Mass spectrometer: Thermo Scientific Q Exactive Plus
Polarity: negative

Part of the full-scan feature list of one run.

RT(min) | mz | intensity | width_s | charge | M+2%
9.78 | 335.162 | 1.1e5 | 4 | 1 | -
9.79 | 344.157 | 1.2e5 | 4 | 1 | -
9.80 | 783.389 | 8.7e5 | 3 | 1 | 10
9.80 | 453.286 | 1.2e5 | 3 | 1 | -
9.80 | 513.344 | 9.2e4 | 3 | 1 | -
9.81 | 486.247 | 1.9e5 | 3 | 2 | -
9.81 | 269.140 | 9.5e4 | 5 | 1 | -
9.82 | 437.202 | 1.5e5 | 8 | 2 | -
9.83 | 464.302 | 3.5e5 | 3 | 1 | 6
9.84 | 707.313 | 1.6e5 | 4 | 1 | -
9.84 | 525.234 | 9.2e4 | 3 | - | -
9.85 | 458.276 | 3.9e5 | 4 | 1 | 4
9.85 | 423.149 | 2.2e5 | 4 | 1 | -
9.85 | 413.255 | 1.6e5 | 3 | 1 | -
9.85 | 491.286 | 2.4e5 | 4 | 1 | 6
9.85 | 811.472 | 1.1e5 | 3 | 1 | 17
9.85 | 733.262 | 1.1e5 | 6 | 1 | 14
9.87 | 413.201 | 1.0e5 | 4 | 1 | -
9.88 | 550.246 | 2.4e5 | 3 | 1 | 4
9.88 | 781.409 | 1.6e5 | 4 | 1 | -
9.88 | 263.629 | 8.9e4 | 3 | 2 | -
9.89 | 442.191 | 3.5e5 | 4 | 1 | -
9.89 | 670.295 | 2.3e5 | 4 | 2 | -
9.90 | 469.281 | 8.6e5 | 3 | 1 | 5
9.90 | 423.275 | 4.2e5 | 3 | 1 | 4
9.90 | 432.243 | 3.2e5 | 10 | 1 | 4
9.90 | 781.461 | 2.4e5 | 3 | 1 | 13
9.91 | 505.266 | 2.8e5 | 3 | 1 | -
9.92 | 827.416 | 7.7e5 | 3 | 1 | 13
9.92 | 445.190 | 1.6e5 | 3 | 1 | -
9.93 | 450.298 | 1.6e5 | 4 | 1 | -
9.93 | 508.268 | 3.0e5 | 3 | 1 | -
9.93 | 392.211 | 2.5e5 | 4 | 1 | -
9.93 | 486.271 | 1.8e5 | 4 | 1 | -
9.93 | 280.612 | 1.6e5 | 15 | 2 | -
9.94 | 146.966 | 6.0e5 | 13 | - | -
9.94 | 430.194 | 1.1e5 | 3 | 2 | -
9.95 | 751.362 | 1.3e5 | 5 | 1 | -
9.96 | 530.292 | 4.1e5 | 3 | 2 | -
9.96 | 501.211 | 1.5e5 | 3 | 1 | -
